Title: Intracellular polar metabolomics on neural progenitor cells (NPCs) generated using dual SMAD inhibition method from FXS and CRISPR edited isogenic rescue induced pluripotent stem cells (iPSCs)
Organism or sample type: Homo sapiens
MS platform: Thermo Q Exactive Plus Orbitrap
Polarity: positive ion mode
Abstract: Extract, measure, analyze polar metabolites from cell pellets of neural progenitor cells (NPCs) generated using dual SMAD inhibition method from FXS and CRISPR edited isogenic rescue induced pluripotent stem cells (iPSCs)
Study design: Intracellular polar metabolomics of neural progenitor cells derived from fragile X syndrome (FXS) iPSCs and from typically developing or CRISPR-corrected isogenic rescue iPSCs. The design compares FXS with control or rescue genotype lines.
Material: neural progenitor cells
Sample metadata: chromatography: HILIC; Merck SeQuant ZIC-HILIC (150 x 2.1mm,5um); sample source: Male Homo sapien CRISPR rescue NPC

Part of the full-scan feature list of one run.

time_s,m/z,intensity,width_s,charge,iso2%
305,150.066,4.1e4,12,-,-
306,381.079,5.9e4,19,-,-
306,278.903,5.7e4,20,-,-
306,200.139,5.3e4,12,-,-
306,153.077,4.4e4,13,-,-
308,143.039,9.2e4,92,-,-
308,375.937,6.0e4,19,-,-
308,129.055,5.3e4,12,-,-
309,91.055,1.9e5,7,-,-
309,89.108,1.5e5,55,-,-
309,117.139,1.1e5,22,-,-
309,161.071,6.4e4,24,-,-
309,210.133,6.3e4,33,-,-
309,113.090,6.2e4,23,-,-
309,206.154,5.3e4,27,-,-
309,164.037,4.5e4,10,-,-
310,118.091,1.6e5,73,-,-
310,339.373,1.4e5,45,-,-
310,125.038,7.6e4,32,-,-
310,178.086,6.6e4,16,-,-
310,176.082,4.8e4,10,-,-
312,70.066,3.0e5,93,-,-
312,118.090,1.6e5,75,-,-
312,186.076,1.1e5,46,-,-
312,103.123,6.7e4,16,-,-
312,452.880,6.5e4,43,-,-
312,257.113,6.3e4,22,-,-
312,170.117,4.6e4,17,-,-
313,203.102,1.0e5,23,-,-
313,196.097,4.5e4,13,-,-
315,141.121,1.1e5,80,-,-
315,416.373,1.1e5,40,-,-
315,185.128,1.1e5,36,-,-
315,132.149,8.6e4,65,-,-
315,191.186,6.2e4,40,-,-
315,160.076,5.2e4,10,-,-
315,133.086,5.0e4,12,-,-
315,124.041,4.8e4,32,-,-
316,84.081,2.4e5,158,-,-
316,174.076,2.0e5,19,-,-
316,126.066,1.3e5,90,-,-
318,107.967,9.3e4,6,-,-
318,73.085,9.2e4,63,-,-
318,228.098,7.8e4,9,-,-
319,143.081,2.9e5,177,-,-
319,284.196,1.0e5,69,-,-
319,176.066,9.2e4,10,-,-
319,119.060,7.5e4,47,-,-
319,319.054,6.4e4,7,-,-
319,75.056,6.3e4,32,-,-
321,130.123,3.9e5,131,-,-
321,142.097,2.6e5,45,-,-
321,150.077,2.2e5,11,-,-
321,118.083,1.4e5,50,-,-
321,193.133,1.3e5,222,-,-
321,210.124,1.3e5,17,-,-
321,197.128,1.2e5,63,-,-
321,212.139,1.1e5,73,-,-
321,105.074,9.6e4,181,-,-
321,178.097,8.9e4,20,-,-
321,71.061,8.9e4,76,-,-
321,116.144,8.7e4,60,-,-
321,130.097,6.8e4,20,-,-
321,108.081,6.7e4,32,-,-
321,141.051,6.5e4,34,-,-
321,116.126,6.3e4,19,-,-
321,165.077,5.8e4,12,-,-
321,328.196,5.5e4,12,-,-
322,169.097,3.0e5,188,-,-
322,140.082,2.5e5,165,-,-
322,125.107,1.9e5,186,-,-
322,125.082,1.8e5,162,-,-
322,152.082,1.5e5,125,-,-
322,168.076,1.3e5,17,-,-
322,150.103,1.2e5,111,-,-
322,163.086,1.2e5,115,-,-
322,184.108,9.9e4,175,-,-
322,103.087,7.3e4,22,-,-
322,138.091,5.6e4,35,-,-
323,283.069,3.4e5,9,-,-
323,208.144,2.6e5,288,-,-
323,192.113,1.5e5,53,-,-
323,143.118,1.2e5,62,-,-
323,159.076,1.1e5,40,-,-
323,164.118,1.1e5,29,-,-
323,255.155,9.9e4,78,-,-
323,227.139,8.9e4,46,-,-
323,184.144,8.4e4,45,-,-
323,127.106,7.7e4,12,-,-
323,184.097,6.4e4,10,-,-
325,172.116,3.1e5,194,-,-
325,472.176,2.6e5,7,-,-
325,129.139,2.2e5,29,-,-
325,91.055,2.0e5,31,-,-
325,521.169,1.5e5,9,-,-
325,229.118,1.4e5,89,-,-
325,428.275,1.2e5,52,-,-
325,114.128,9.1e4,160,-,-
325,116.090,9.0e4,73,-,-
326,110.071,4.1e5,34,-,-
326,75.100,2.8e5,60,-,-
326,182.165,1.6e5,136,-,-
326,193.155,1.5e5,44,-,-
326,194.129,1.1e5,44,-,-
326,316.190,1.0e5,13,-,-
326,220.040,9.3e4,83,-,-
326,130.106,7.9e4,37,-,-
328,223.165,1.7e5,37,-,-
328,180.113,1.1e5,167,-,-
329,342.169,3.8e5,24,-,-
329,162.076,3.4e5,16,-,-
329,345.196,2.8e5,28,-,-
329,84.045,2.4e5,54,-,-
329,362.175,1.9e5,26,-,-
329,535.120,1.8e5,24,-,-
329,711.275,1.1e5,13,-,-
329,196.108,9.0e4,52,-,-
331,115.076,3.8e5,13,-,-
331,130.050,3.4e5,50,-,-
331,343.219,2.7e5,18,-,-
331,608.238,2.1e5,16,-,-
331,85.029,1.9e5,14,-,-
331,369.216,1.4e5,27,-,-
331,121.076,1.4e5,55,-,-
331,230.150,1.3e5,16,-,-
331,341.221,1.0e5,23,-,-
332,312.194,4.3e5,17,-,-
332,76.076,3.5e5,19,-,-
332,734.777,2.7e5,17,-,-
332,374.160,2.3e5,27,-,-
332,481.206,2.1e5,7,-,-
332,255.101,2.0e5,27,-,-
332,211.107,1.9e5,9,-,-
332,168.149,1.8e5,27,-,-
332,175.144,1.6e5,20,-,-
332,615.227,1.4e5,21,-,-
332,155.154,1.4e5,82,-,-
332,352.164,1.1e5,9,-,-
333,219.097,4.3e5,16,-,-
333,477.177,3.5e5,16,-,-
333,99.091,3.3e5,13,-,-
333,451.196,2.9e5,21,-,-
333,235.074,2.9e5,17,-,-
333,99.092,2.4e5,122,-,-
333,537.142,2.2e5,17,-,-
333,409.211,2.2e5,21,-,-
333,760.359,1.5e5,14,-,-
333,242.098,1.4e5,24,-,-
333,317.083,1.0e5,26,-,-
333,760.269,7.9e4,10,-,-
335,406.167,3.0e5,17,-,-
335,396.227,2.6e5,28,-,-
335,506.202,1.9e5,21,-,-
335,236.035,1.7e5,26,-,-
335,119.300,1.4e5,18,-,-
335,837.378,1.1e5,14,-,-
336,734.276,3.8e5,20,-,-
336,533.124,3.8e5,26,-,-
336,607.239,3.3e5,11,-,-
336,221.095,1.9e5,18,-,-
336,452.189,1.9e5,21,-,-
336,326.174,1.6e5,18,-,-
336,432.200,1.6e5,20,-,-
336,79.477,1.5e5,7,-,-
336,143.118,1.4e5,72,-,-
336,140.070,1.3e5,139,-,-
338,106.086,4.4e5,30,-,-
338,157.133,3.4e5,126,-,-
338,94.065,1.6e5,150,-,-
338,284.171,1.4e5,14,-,-
338,143.039,9.6e4,112,-,-
339,299.043,3.8e5,17,-,-
339,118.082,2.1e5,83,-,-
339,237.090,2.1e5,24,-,-
339,775.239,2.1e5,14,-,-
339,356.184,1.4e5,11,-,-
339,187.144,1.3e5,26,-,-
339,432.183,9.1e4,14,-,-
339,147.055,8.6e4,79,-,-
340,239.129,3.9e5,14,-,-
340,239.078,3.3e5,16,-,-
340,87.100,2.9e5,16,-,-
340,152.037,2.6e5,17,-,-
340,836.376,1.7e5,18,-,-
340,726.286,1.6e5,18,-,-
340,727.286,1.5e5,18,-,-
340,365.157,1.4e5,34,-,-
340,81.919,1.1e5,21,-,-
340,771.222,8.7e4,9,-,-
342,302.114,2.5e5,30,-,-
342,735.276,2.2e5,7,-,-
342,81.920,2.1e5,20,-,-
342,70.066,1.9e5,14,-,-
342,344.227,9.4e4,86,-,-
342,538.117,7.5e4,6,-,-
343,140.068,2.8e5,21,-,-
343,534.123,2.4e5,24,-,-
343,388.156,2.2e5,10,-,-
343,158.040,1.4e5,44,-,-
343,124.039,1.2e5,20,-,-
343,760.583,1.1e5,19,-,-
343,502.186,8.4e4,9,-,-
343,184.073,8.3e4,16,-,-
345,382.211,3.9e5,26,1,-
345,175.144,1.7e5,116,-,-
346,118.082,2.7e5,27,-,-
346,118.091,2.6e5,73,-,-
346,170.081,2.0e5,10,-,-
346,299.174,1.8e5,27,-,-
346,409.183,1.6e5,13,-,-
346,112.039,9.4e4,80,-,-
346,127.073,9.3e4,13,-,-
348,104.053,3.6e5,11,-,-
348,263.084,3.4e5,33,-,-
348,710.273,3.4e5,14,-,-
348,248.149,2.6e5,17,-,-
348,759.266,2.3e5,20,1,-
348,175.108,8.8e4,52,-,-
348,252.191,6.6e4,16,-,-
348,333.169,6.5e4,11,-,-
349,189.087,3.1e5,16,-,-
349,201.123,3.0e5,92,-,-
349,164.092,2.7e5,21,-,-
349,521.169,1.9e5,10,-,-
349,91.055,1.9e5,7,-,-
349,173.128,1.8e5,64,-,-
349,120.091,1.6e5,92,-,-
349,279.093,1.2e5,89,-,-
349,203.139,1.0e5,23,-,-
349,134.071,6.5e4,14,-,-
349,122.060,5.8e4,14,-,-
350,472.175,3.3e5,9,-,-
350,155.118,2.6e5,92,-,-
350,339.373,1.9e5,75,-,-
350,134.118,1.4e5,59,-,-
350,316.189,1.3e5,11,-,-
350,71.061,9.1e4,103,-,-
350,278.247,8.3e4,75,-,-
350,146.060,8.3e4,9,-,-
350,172.060,7.8e4,13,-,-
350,223.107,7.3e4,47,-,-
350,164.128,6.8e4,10,-,-
350,245.149,6.8e4,32,-,-
350,726.242,6.7e4,10,-,-
352,168.149,1.2e5,103,-,-
352,163.112,6.6e4,11,-,-
353,190.107,2.2e5,311,-,-
353,156.065,7.4e4,17,-,-
353,154.053,7.4e4,34,-,-
353,136.076,5.9e4,24,-,-
355,184.060,1.8e5,17,-,-
355,196.108,6.4e4,13,-,-
355,135.055,6.4e4,19,-,-
355,122.096,6.3e4,9,-,-
356,148.116,1.5e5,69,-,-
356,163.108,1.2e5,46,-,-
356,388.253,1.0e5,42,-,-
356,169.072,9.8e4,13,-,-
356,189.113,7.5e4,20,-,-
356,209.128,5.2e4,17,-,-
358,75.100,3.6e5,180,-,-
358,116.090,9.4e4,65,-,-
358,270.217,8.2e4,36,-,-
358,225.123,5.9e4,46,-,-
358,103.087,5.6e4,30,-,-
358,601.334,5.4e4,10,-,-
359,186.076,1.0e5,42,-,-
359,116.143,8.0e4,105,-,-
360,132.121,2.0e5,40,-,-
360,138.055,1.9e5,33,-,-
360,151.097,1.1e5,34,-,-
360,192.024,8.0e4,13,-,-
360,121.040,6.3e4,16,-,-
360,129.055,5.6e4,7,-,-
360,237.123,5.3e4,17,-,-
362,204.086,1.8e5,42,-,-
362,249.144,7.9e4,30,-,-
362,296.045,6.6e4,10,-,-
362,203.102,5.0e4,13,-,-
363,257.113,8.4e4,49,-,-
363,161.071,6.9e4,27,-,-
363,82.066,6.2e4,27,-,-
363,133.133,5.6e4,11,-,-
365,157.061,1.2e5,39,-,-
365,100.051,5.5e4,7,-,-
365,174.102,5.1e4,11,-,-
365,198.112,5.0e4,10,-,-
366,91.055,1.9e5,23,-,-
366,355.368,7.5e4,19,-,-
366,222.097,5.8e4,11,-,-
368,134.071,7.4e4,11,-,-
368,160.181,6.8e4,29,-,-
368,179.093,6.0e4,9,-,-
368,140.959,5.4e4,14,-,-
368,149.107,5.1e4,11,-,-
368,218.128,4.2e4,10,-,-
369,170.064,7.9e4,76,-,-
369,114.128,6.9e4,43,-,-
369,160.061,6.7e4,52,-,-
369,230.102,5.9e4,17,-,-
369,365.105,4.3e4,10,-,-
370,128.954,2.9e5,45,-,-
370,106.100,8.7e4,72,-,-
370,209.149,6.4e4,24,-,-
370,218.936,5.7e4,9,-,-
370,75.056,4.6e4,11,-,-
372,282.119,3.1e5,16,-,-
372,225.131,3.0e5,109,-,-
372,150.077,2.3e5,73,-,-
372,145.097,2.3e5,130,-,-
372,133.097,2.1e5,100,-,-
372,197.128,1.8e5,80,-,-
372,135.092,1.3e5,72,-,-
372,152.082,1.1e5,80,-,-
372,160.901,8.7e4,47,-,-
372,278.903,8.4e4,40,-,-
372,186.160,6.9e4,14,-,-
372,224.139,6.7e4,13,-,-
372,164.128,5.8e4,7,-,-
372,101.116,5.5e4,24,-,-
372,270.109,5.1e4,11,-,-
372,305.157,5.0e4,16,-,-
373,118.082,2.2e5,16,-,-
373,96.064,9.5e4,33,-,-
373,196.108,7.9e4,32,-,-
373,118.099,5.5e4,16,-,-
373,175.097,5.3e4,19,-,-
375,137.107,9.7e4,72,-,-
375,122.077,7.4e4,42,-,-
375,210.133,5.7e4,20,-,-
375,176.082,4.7e4,9,-,-
376,123.092,2.0e5,69,-,-
376,184.108,1.3e5,108,-,-
376,255.243,6.7e4,43,-,-
376,167.101,6.6e4,33,-,-
376,257.258,5.6e4,10,-,-
376,87.044,5.3e4,20,-,-
376,365.207,5.3e4,22,-,-
378,187.108,2.9e5,43,-,-
378,152.057,1.7e5,20,-,-
378,119.060,7.0e4,42,-,-
378,150.091,5.7e4,16,-,-
379,91.054,2.0e5,7,-,-
379,203.139,1.0e5,20,-,-
379,170.092,9.0e4,27,-,-
379,189.113,8.0e4,57,-,-
379,194.048,7.8e4,19,-,-
379,156.991,7.2e4,65,-,-
379,72.045,6.5e4,22,-,-
379,253.147,6.4e4,34,-,-
379,375.937,6.1e4,24,-,-
379,150.055,6.1e4,30,-,-
381,118.082,1.9e5,37,-,-
381,142.050,1.2e5,76,-,-
381,204.179,6.8e4,32,-,-
381,163.123,6.2e4,19,-,-
381,89.060,6.1e4,16,-,-
381,760.584,4.3e4,10,-,-
382,244.079,1.5e5,34,-,-
382,149.082,7.9e4,49,-,-
382,161.096,6.5e4,9,-,-
382,184.097,6.3e4,34,-,-
383,81.045,4.3e5,49,-,-
383,196.144,6.8e4,36,-,-
383,227.102,6.4e4,19,-,-
383,355.367,5.3e4,17,-,-
385,162.050,1.2e5,13,-,-
385,452.880,1.1e5,90,-,-
385,174.076,8.8e4,19,-,-
385,217.118,7.2e4,26,-,-
385,146.129,7.2e4,42,-,-
385,122.096,6.9e4,79,-,-
385,108.081,5.1e4,14,-,-
386,210.196,2.6e5,159,-,-
386,119.083,1.4e5,102,-,-
386,208.108,1.2e5,76,-,-
386,178.097,8.6e4,76,-,-
386,116.126,8.6e4,76,-,-
386,207.017,8.1e4,59,-,-
386,313.175,7.3e4,10,-,-
386,227.139,6.3e4,19,-,-
386,140.107,5.8e4,22,-,-
386,161.092,5.3e4,13,-,-
388,118.082,2.5e5,29,-,-
388,91.055,1.8e5,10,-,-
388,190.097,1.3e5,72,-,-
388,209.092,1.1e5,72,-,-
388,148.087,9.2e4,87,-,-
388,332.331,9.1e4,9,-,-
388,164.082,8.4e4,57,-,-
388,160.108,7.8e4,7,-,-
388,207.124,7.2e4,24,-,-
388,368.424,7.0e4,49,-,-
388,226.107,6.2e4,13,-,-
388,178.114,6.2e4,49,-,-
388,217.104,5.7e4,30,-,-
388,205.097,5.6e4,34,-,-
388,203.223,5.6e4,14,-,-
388,176.139,5.5e4,13,-,-
388,180.129,5.4e4,32,-,-
